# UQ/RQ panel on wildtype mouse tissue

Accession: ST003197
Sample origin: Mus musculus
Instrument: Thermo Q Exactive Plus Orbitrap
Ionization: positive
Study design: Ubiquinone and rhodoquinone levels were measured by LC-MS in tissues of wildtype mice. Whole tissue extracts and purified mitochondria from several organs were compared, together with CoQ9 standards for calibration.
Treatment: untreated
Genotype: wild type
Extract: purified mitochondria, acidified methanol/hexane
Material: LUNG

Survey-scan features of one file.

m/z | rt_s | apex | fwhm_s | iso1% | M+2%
766.663 | 289 | 2.9e4 | 9 | - | -
799.663 | 289 | 2.9e4 | 4 | - | -
854.727 | 289 | 2.8e4 | 6 | - | -
855.722 | 289 | 2.8e4 | 4 | - | -
827.695 | 289 | 2.7e4 | 10 | - | -
864.783 | 289 | 2.6e4 | 7 | - | -
706.637 | 289 | 2.5e4 | 4 | - | -
801.635 | 289 | 2.4e4 | 5 | - | -
619.528 | 289 | 2.3e4 | 6 | - | -
734.555 | 289 | 2.0e4 | 12 | - | -
725.621 | 289 | 1.9e4 | 7 | - | -
652.625 | 289 | 1.9e4 | 6 | - | -
768.665 | 289 | 1.9e4 | 5 | - | -
678.595 | 289 | 1.9e4 | 4 | - | -
637.389 | 289 | 1.6e4 | 12 | - | -
619.425 | 289 | 1.3e4 | 6 | - | -
716.541 | 289 | 3.8e4 | 14 | - | -
741.641 | 289 | 2.6e4 | 12 | - | -
798.673 | 289 | 2.3e4 | 9 | - | -
719.539 | 289 | 2.1e4 | 10 | - | -
649.443 | 289 | 2.1e4 | 7 | - | -
864.761 | 289 | 1.8e4 | 10 | - | -
720.533 | 289 | 1.7e4 | 7 | - | -
673.512 | 289 | 1.6e4 | 4 | - | -
657.588 | 289 | 1.5e4 | 4 | - | -
772.638 | 290 | 2.6e4 | 6 | - | -
740.651 | 290 | 2.5e4 | 6 | - | -
704.527 | 290 | 2.3e4 | 9 | - | -
637.632 | 290 | 1.8e4 | 7 | - | -
688.617 | 290 | 1.5e4 | 4 | - | -
843.684 | 291 | 4.1e4 | 6 | - | -
944.742 | 291 | 3.6e4 | 8 | - | -
673.618 | 291 | 2.4e4 | 4 | 54 | -
641.590 | 291 | 2.3e4 | 10 | - | -
749.544 | 291 | 2.1e4 | 4 | - | -
678.626 | 291 | 1.4e4 | 3 | - | -
609.398 | 291 | 1.4e4 | 5 | - | -
794.605 | 291 | 1.3e4 | 5 | - | -
662.008 | 291 | 1.3e4 | 21 | - | -
642.599 | 291 | 3.9e4 | 4 | - | -
753.518 | 291 | 3.0e4 | 8 | 31 | -
936.738 | 291 | 2.6e4 | 5 | - | -
767.652 | 291 | 1.8e4 | 5 | - | -
601.555 | 291 | 1.3e4 | 5 | - | -
838.560 | 292 | 3.4e4 | 2 | - | -
892.678 | 292 | 3.1e4 | 8 | - | -
654.503 | 292 | 2.3e4 | 6 | - | -
626.590 | 292 | 2.0e4 | 13 | - | -
667.638 | 292 | 1.8e4 | 10 | - | -
962.766 | 292 | 1.5e4 | 7 | - | -
786.591 | 292 | 1.4e4 | 3 | - | -
854.575 | 292 | 1.4e4 | 4 | - | -
837.561 | 292 | 2.9e4 | 6 | - | -
713.631 | 292 | 2.9e4 | 7 | - | -
907.701 | 292 | 2.5e4 | 4 | - | -
774.444 | 292 | 2.3e4 | 14 | - | -
698.607 | 292 | 2.2e4 | 6 | - | -
699.607 | 292 | 2.0e4 | 13 | - | -
780.689 | 292 | 1.6e4 | 7 | - | -
657.576 | 292 | 1.2e4 | 5 | - | -
762.684 | 293 | 4.1e4 | 6 | 50 | -
712.615 | 293 | 3.1e4 | 14 | - | -
879.594 | 293 | 2.4e4 | 10 | - | -
663.155 | 293 | 1.5e4 | 4 | - | -
804.711 | 294 | 3.0e4 | 6 | - | -
883.690 | 294 | 2.6e4 | 3 | - | -
760.563 | 294 | 2.2e4 | 6 | - | -
746.555 | 294 | 1.9e4 | 14 | - | -
670.516 | 294 | 1.9e4 | 8 | - | -
805.701 | 294 | 1.9e4 | 10 | - | -
791.553 | 294 | 1.8e4 | 14 | - | -
693.466 | 294 | 1.6e4 | 17 | - | -
848.628 | 294 | 1.6e4 | 5 | - | -
718.555 | 294 | 1.4e4 | 9 | - | -
964.810 | 294 | 3.2e4 | 6 | - | -
900.693 | 294 | 2.8e4 | 2 | - | -
606.580 | 294 | 2.5e4 | 5 | - | -
612.513 | 294 | 1.3e4 | 6 | - | -
743.429 | 294 | 1.2e4 | 5 | - | -
837.735 | 294 | 1.2e4 | 4 | - | -
959.749 | 295 | 1.7e4 | 5 | 80 | -
725.592 | 295 | 1.5e4 | 4 | - | -
607.522 | 295 | 3.4e4 | 3 | - | -
878.782 | 295 | 1.6e4 | 5 | - | -
657.591 | 295 | 1.4e4 | 7 | - | -
759.600 | 295 | 1.4e4 | 9 | - | -
787.671 | 295 | 1.3e4 | 4 | - | -
671.601 | 296 | 3.1e4 | 10 | - | -
687.630 | 296 | 2.8e4 | 7 | 47 | -
645.501 | 296 | 2.4e4 | 10 | - | -
924.764 | 296 | 2.1e4 | 4 | - | -
758.586 | 296 | 2.0e4 | 8 | - | -
665.568 | 296 | 1.9e4 | 2 | - | -
713.641 | 297 | 2.5e4 | 6 | - | -
927.749 | 297 | 2.5e4 | 15 | - | -
864.274 | 297 | 2.5e4 | 3 | - | -
796.541 | 297 | 2.2e4 | 12 | - | -
641.498 | 297 | 1.8e4 | 3 | - | -
812.700 | 297 | 1.7e4 | 6 | - | -
790.604 | 297 | 1.5e4 | 5 | - | -
642.506 | 297 | 3.4e4 | 25 | - | -
830.693 | 297 | 2.9e4 | 4 | - | -
789.614 | 297 | 2.8e4 | 14 | - | -
697.628 | 297 | 1.7e4 | 11 | - | -
902.673 | 297 | 1.7e4 | 6 | - | -
854.727 | 297 | 1.7e4 | 4 | - | -
946.751 | 297 | 1.3e4 | 7 | - | -
768.112 | 297 | 1.2e4 | 4 | - | -
764.704 | 298 | 3.1e4 | 15 | - | -
804.684 | 298 | 3.0e4 | 4 | - | -
709.384 | 298 | 2.8e4 | 3 | 60 | -
870.727 | 298 | 2.5e4 | 7 | - | -
888.666 | 298 | 2.5e4 | 3 | - | -
809.624 | 298 | 2.4e4 | 5 | - | -
752.647 | 298 | 2.3e4 | 7 | - | -
711.540 | 298 | 2.1e4 | 4 | - | -
856.726 | 298 | 2.1e4 | 4 | - | -
715.635 | 298 | 1.7e4 | 8 | - | -
757.605 | 298 | 1.7e4 | 6 | - | -
755.651 | 298 | 1.7e4 | 7 | - | -
659.512 | 298 | 1.4e4 | 3 | - | -
777.701 | 298 | 1.3e4 | 4 | - | -
957.732 | 298 | 1.3e4 | 6 | - | -
683.609 | 298 | 1.3e4 | 9 | - | -
664.655 | 299 | 3.4e4 | 7 | 42 | -
686.549 | 299 | 2.9e4 | 20 | - | -
878.767 | 299 | 2.6e4 | 13 | - | -
943.746 | 299 | 2.4e4 | 7 | - | -
694.649 | 299 | 2.3e4 | 5 | - | -
685.551 | 299 | 2.2e4 | 3 | - | -
729.635 | 299 | 1.9e4 | 8 | - | -
969.770 | 299 | 1.5e4 | 4 | - | -
815.679 | 299 | 1.5e4 | 5 | - | -
676.627 | 299 | 1.4e4 | 6 | - | -
714.638 | 299 | 1.3e4 | 12 | - | -
703.527 | 299 | 1.3e4 | 6 | - | -
617.469 | 299 | 1.3e4 | 4 | - | -
619.436 | 299 | 1.2e4 | 9 | - | -
796.661 | 299 | 3.1e4 | 6 | - | -
913.727 | 299 | 3.0e4 | 4 | - | -
912.748 | 299 | 2.7e4 | 6 | - | -
776.713 | 299 | 2.7e4 | 6 | - | -
736.682 | 299 | 2.6e4 | 11 | 50 | -
852.734 | 299 | 2.4e4 | 10 | - | -
640.581 | 299 | 2.3e4 | 7 | - | -
891.686 | 299 | 2.3e4 | 14 | - | -
661.498 | 299 | 2.3e4 | 26 | - | -
806.741 | 299 | 2.3e4 | 14 | 56 | -
780.701 | 299 | 2.3e4 | 8 | - | -
887.713 | 299 | 2.1e4 | 6 | - | -
752.656 | 299 | 2.0e4 | 9 | - | -
813.696 | 299 | 1.8e4 | 5 | - | -
850.768 | 299 | 1.7e4 | 9 | - | -
865.675 | 299 | 1.4e4 | 7 | - | -
846.756 | 299 | 1.3e4 | 17 | - | -
906.802 | 299 | 1.3e4 | 5 | - | -
726.627 | 300 | 4.0e4 | 4 | - | -
708.658 | 300 | 2.7e4 | 9 | - | -
886.725 | 300 | 2.5e4 | 4 | - | -
822.734 | 300 | 2.4e4 | 15 | - | -
797.138 | 300 | 2.0e4 | 6 | - | -
962.781 | 300 | 2.0e4 | 7 | - | -
632.114 | 300 | 1.7e4 | 3 | - | -
970.763 | 300 | 1.7e4 | 7 | - | -
724.666 | 300 | 1.6e4 | 8 | - | -
690.639 | 300 | 1.5e4 | 8 | - | -
836.755 | 300 | 1.5e4 | 6 | - | -
643.517 | 300 | 1.4e4 | 14 | - | -
942.753 | 300 | 1.2e4 | 4 | - | -
953.775 | 300 | 1.2e4 | 9 | - | -
896.735 | 300 | 3.4e4 | 2 | - | -
631.114 | 300 | 2.6e4 | 4 | - | -
925.765 | 300 | 2.4e4 | 6 | - | -
783.639 | 300 | 2.2e4 | 4 | - | -
687.411 | 300 | 2.1e4 | 15 | - | -
955.748 | 300 | 1.9e4 | 6 | - | -
818.471 | 300 | 1.9e4 | 70 | - | -
818.707 | 300 | 1.9e4 | 3 | - | -
782.679 | 300 | 1.5e4 | 5 | - | -
691.641 | 300 | 1.4e4 | 7 | - | -
851.736 | 300 | 1.3e4 | 9 | - | -
622.437 | 300 | 1.2e4 | 6 | - | -
643.617 | 301 | 3.1e4 | 5 | - | -
972.765 | 301 | 2.6e4 | 6 | 75 | -
678.638 | 301 | 2.5e4 | 5 | - | -
877.765 | 301 | 2.2e4 | 4 | - | -
621.545 | 302 | 3.6e4 | 5 | - | -
788.592 | 302 | 2.6e4 | 22 | - | -
834.757 | 302 | 2.6e4 | 11 | - | -
876.797 | 302 | 2.5e4 | 10 | - | -
800.675 | 302 | 2.4e4 | 5 | - | -
924.777 | 302 | 2.1e4 | 16 | - | -
756.652 | 302 | 1.8e4 | 8 | - | -
733.555 | 302 | 1.6e4 | 6 | - | -
862.761 | 302 | 1.6e4 | 6 | - | -
689.524 | 302 | 1.5e4 | 9 | - | -
734.566 | 302 | 1.4e4 | 7 | - | -
835.742 | 302 | 1.3e4 | 4 | - | -
957.745 | 302 | 1.2e4 | 9 | - | -
746.585 | 302 | 3.4e4 | 3 | - | -
820.730 | 302 | 3.3e4 | 5 | 47 | -
825.662 | 302 | 3.1e4 | 3 | 63 | -
696.655 | 302 | 2.7e4 | 12 | - | -
656.518 | 302 | 2.7e4 | 4 | - | -
749.554 | 302 | 2.7e4 | 6 | - | -
879.756 | 302 | 1.8e4 | 6 | - | -
674.513 | 302 | 1.4e4 | 17 | - | -
621.436 | 303 | 4.0e4 | 8 | - | -
841.682 | 303 | 3.3e4 | 5 | 70 | -
655.522 | 303 | 3.2e4 | 3 | - | -
810.696 | 303 | 1.9e4 | 6 | - | -
747.554 | 303 | 1.7e4 | 9 | - | -
892.699 | 303 | 1.4e4 | 13 | - | -
906.782 | 303 | 1.4e4 | 5 | - | -
782.698 | 303 | 1.4e4 | 6 | - | -
751.538 | 304 | 3.4e4 | 8 | - | -
769.677 | 304 | 3.3e4 | 25 | - | -
668.626 | 304 | 3.3e4 | 14 | 58 | -
935.717 | 304 | 3.2e4 | 14 | 68 | -
764.717 | 304 | 2.8e4 | 9 | - | -
740.524 | 304 | 2.8e4 | 6 | - | -
930.765 | 304 | 2.7e4 | 8 | - | -
858.677 | 304 | 2.5e4 | 8 | - | -
787.597 | 304 | 2.5e4 | 7 | - | -
753.506 | 304 | 2.2e4 | 6 | - | -
899.754 | 304 | 2.2e4 | 3 | - | -
833.584 | 304 | 2.0e4 | 7 | - | -
707.670 | 304 | 1.6e4 | 14 | - | -
839.714 | 304 | 1.6e4 | 9 | - | -
933.701 | 304 | 1.6e4 | 7 | - | -
863.628 | 304 | 1.5e4 | 4 | - | -
838.725 | 304 | 1.3e4 | 4 | - | -
836.222 | 304 | 1.3e4 | 3 | - | -
732.677 | 304 | 3.8e4 | 6 | 53 | -
904.770 | 304 | 3.5e4 | 7 | 42 | -
672.631 | 304 | 2.7e4 | 7 | - | -
732.546 | 304 | 2.6e4 | 7 | - | -
855.177 | 304 | 2.4e4 | 5 | - | -
888.779 | 304 | 1.9e4 | 3 | - | -
629.494 | 304 | 1.8e4 | 10 | - | -
800.482 | 304 | 1.8e4 | 4 | - | -
799.487 | 304 | 1.8e4 | 4 | - | -
834.222 | 304 | 1.7e4 | 5 | - | -
879.610 | 304 | 1.6e4 | 9 | - | -
832.727 | 304 | 1.5e4 | 6 | - | -
790.717 | 304 | 1.5e4 | 12 | - | -
720.046 | 304 | 1.4e4 | 44 | - | -
735.700 | 304 | 1.3e4 | 31 | - | -
656.628 | 304 | 1.3e4 | 9 | - | -
947.726 | 304 | 1.2e4 | 3 | - | -
742.516 | 305 | 3.7e4 | 4 | - | -
679.477 | 305 | 3.3e4 | 18 | - | -
667.524 | 305 | 2.4e4 | 5 | 51 | -
746.577 | 305 | 2.3e4 | 2 | - | -
801.476 | 305 | 2.1e4 | 4 | - | -
854.715 | 305 | 2.0e4 | 6 | - | -
673.524 | 305 | 1.9e4 | 25 | - | -
765.705 | 305 | 1.5e4 | 17 | - | -
811.546 | 305 | 1.5e4 | 11 | - | -
859.700 | 305 | 1.7e4 | 11 | - | -
640.574 | 305 | 1.6e4 | 4 | - | -
860.672 | 306 | 2.7e4 | 3 | - | -
786.654 | 306 | 1.8e4 | 4 | - | -
900.765 | 306 | 1.8e4 | 4 | - | -
796.681 | 306 | 1.7e4 | 15 | - | -
778.704 | 306 | 1.5e4 | 4 | 77 | -
724.510 | 306 | 1.4e4 | 4 | - | -
633.640 | 307 | 4.1e4 | 6 | - | -
771.657 | 307 | 3.0e4 | 4 | - | -
841.691 | 307 | 2.8e4 | 9 | - | -
913.737 | 307 | 2.7e4 | 7 | - | -
775.589 | 307 | 2.3e4 | 6 | - | -
884.198 | 307 | 2.3e4 | 7 | - | -
605.410 | 307 | 2.0e4 | 38 | - | -
872.749 | 307 | 2.0e4 | 6 | - | -
810.540 | 307 | 2.0e4 | 7 | - | -
776.575 | 307 | 1.9e4 | 35 | - | -
813.704 | 307 | 1.7e4 | 4 | - | -
749.542 | 307 | 1.4e4 | 17 | - | -
837.731 | 307 | 1.3e4 | 3 | - | -
753.674 | 307 | 1.3e4 | 3 | - | -
759.582 | 307 | 1.2e4 | 6 | - | -
743.635 | 307 | 3.6e4 | 5 | - | -
726.459 | 307 | 2.9e4 | 25 | - | -
894.701 | 307 | 2.8e4 | 6 | - | -
700.570 | 307 | 2.2e4 | 4 | - | -
786.641 | 307 | 2.0e4 | 9 | - | -
748.691 | 307 | 1.7e4 | 8 | 65 | -
792.730 | 307 | 1.3e4 | 12 | - | -
688.522 | 308 | 3.7e4 | 42 | - | -
700.560 | 308 | 2.4e4 | 9 | - | -
722.670 | 308 | 2.2e4 | 14 | - | -
705.505 | 308 | 2.1e4 | 4 | - | -
755.686 | 308 | 2.1e4 | 10 | - | -
940.746 | 308 | 1.8e4 | 6 | - | -
835.584 | 308 | 1.7e4 | 12 | - | -
706.514 | 308 | 1.6e4 | 12 | - | -
738.674 | 308 | 1.5e4 | 22 | - | -
782.686 | 308 | 1.3e4 | 12 | - | -
796.526 | 308 | 2.5e4 | 7 | 49 | -
713.579 | 308 | 2.5e4 | 2 | - | -
848.786 | 308 | 2.1e4 | 9 | - | -
757.689 | 308 | 1.6e4 | 6 | - | -
710.635 | 308 | 1.5e4 | 6 | - | -
844.696 | 308 | 1.4e4 | 6 | - | -
729.544 | 308 | 1.4e4 | 6 | - | -
922.741 | 309 | 3.9e4 | 16 | - | -
917.708 | 309 | 3.8e4 | 26 | - | -
703.413 | 309 | 3.5e4 | 23 | - | -
669.417 | 309 | 3.2e4 | 8 | - | -
915.709 | 309 | 3.2e4 | 13 | 90 | -
774.448 | 309 | 3.2e4 | 25 | 44 | -
898.747 | 309 | 3.0e4 | 7 | - | -
716.539 | 309 | 2.8e4 | 10 | - | -
939.766 | 309 | 2.2e4 | 12 | - | -
944.741 | 309 | 2.0e4 | 4 | - | -
777.584 | 309 | 1.8e4 | 22 | 48 | -
612.506 | 309 | 1.8e4 | 11 | - | -
626.396 | 309 | 1.6e4 | 14 | - | -
790.577 | 309 | 1.5e4 | 7 | - | -
605.405 | 309 | 1.5e4 | 4 | - | -
749.552 | 309 | 1.3e4 | 8 | - | -
880.610 | 309 | 1.3e4 | 12 | - | -
972.740 | 309 | 1.3e4 | 4 | - | -
688.644 | 310 | 3.6e4 | 5 | 66 | 46
909.688 | 310 | 3.5e4 | 7 | - | -
669.538 | 310 | 3.3e4 | 4 | - | -
827.721 | 310 | 2.3e4 | 8 | - | -
839.672 | 310 | 2.1e4 | 6 | - | -
935.697 | 310 | 2.1e4 | 5 | - | -
775.574 | 310 | 1.8e4 | 7 | - | -
781.687 | 310 | 1.7e4 | 8 | - | -
810.712 | 310 | 1.5e4 | 6 | - | -
766.675 | 310 | 1.2e4 | 4 | - | -
641.589 | 310 | 2.8e4 | 12 | - | -
834.732 | 310 | 2.2e4 | 9 | - | -
822.745 | 310 | 2.1e4 | 28 | - | -
880.779 | 310 | 1.9e4 | 3 | 86 | -
748.702 | 310 | 1.9e4 | 6 | - | -
703.533 | 310 | 1.8e4 | 8 | - | -
697.651 | 310 | 1.4e4 | 14 | - | -
747.691 | 310 | 1.3e4 | 7 | - | -
695.556 | 310 | 1.3e4 | 6 | - | -
687.557 | 311 | 3.0e4 | 6 | - | -
914.775 | 311 | 2.7e4 | 14 | - | -
942.240 | 311 | 2.0e4 | 5 | 132 | -
759.598 | 311 | 1.3e4 | 6 | - | -
873.751 | 311 | 1.2e4 | 6 | - | -
682.606 | 312 | 3.4e4 | 4 | 58 | -
992.764 | 312 | 2.2e4 | 4 | - | -
751.520 | 312 | 2.1e4 | 7 | - | -
820.739 | 312 | 1.9e4 | 12 | - | -
754.662 | 312 | 1.8e4 | 10 | - | -
711.643 | 312 | 1.5e4 | 7 | - | -
778.718 | 312 | 1.5e4 | 6 | - | -
736.681 | 312 | 1.5e4 | 5 | - | -
824.651 | 312 | 3.0e4 | 4 | - | -
827.705 | 312 | 2.2e4 | 6 | - | -
854.743 | 312 | 1.9e4 | 3 | - | -
757.673 | 312 | 1.6e4 | 8 | - | -
971.258 | 312 | 1.6e4 | 7 | - | -
643.607 | 312 | 1.5e4 | 9 | - | -
798.686 | 312 | 1.4e4 | 9 | - | -
692.652 | 312 | 1.4e4 | 5 | - | -
886.744 | 313 | 3.6e4 | 12 | 60 | -
825.656 | 313 | 3.3e4 | 2 | - | -
868.712 | 313 | 2.3e4 | 7 | - | -
826.676 | 313 | 2.2e4 | 6 | - | -
865.685 | 313 | 2.0e4 | 6 | - | -
750.726 | 313 | 2.0e4 | 4 | - | -
930.722 | 313 | 1.9e4 | 6 | - | -
783.681 | 313 | 1.5e4 | 10 | - | -
835.737 | 313 | 1.3e4 | 7 | - | -
970.757 | 313 | 2.9e4 | 12 | 84 | -
666.463 | 313 | 2.5e4 | 39 | - | -
713.652 | 313 | 2.2e4 | 12 | - | -
836.742 | 313 | 2.2e4 | 14 | - | -
918.710 | 313 | 1.9e4 | 6 | - | -
783.696 | 313 | 1.8e4 | 14 | - | -
771.667 | 313 | 1.6e4 | 4 | - | -
809.714 | 313 | 1.6e4 | 8 | - | -
663.640 | 313 | 1.5e4 | 8 | - | -
676.670 | 313 | 1.5e4 | 4 | - | -
863.777 | 313 | 1.5e4 | 5 | - | -
856.739 | 313 | 1.4e4 | 12 | - | -
691.658 | 313 | 1.4e4 | 11 | - | -
810.702 | 313 | 1.4e4 | 4 | - | -
754.647 | 313 | 1.3e4 | 7 | - | -
889.787 | 313 | 1.3e4 | 6 | - | -
766.693 | 313 | 1.3e4 | 10 | - | -
937.750 | 314 | 2.6e4 | 11 | 87 | 70
932.802 | 314 | 2.5e4 | 10 | - | -
810.562 | 314 | 2.3e4 | 13 | - | -
731.491 | 314 | 1.8e4 | 6 | - | -
801.671 | 314 | 1.4e4 | 4 | - | -
694.659 | 314 | 1.4e4 | 7 | - | -
889.669 | 314 | 1.3e4 | 4 | - | -
799.648 | 315 | 2.9e4 | 7 | 78 | -
913.751 | 315 | 2.8e4 | 9 | - | -
696.657 | 315 | 2.8e4 | 35 | - | -
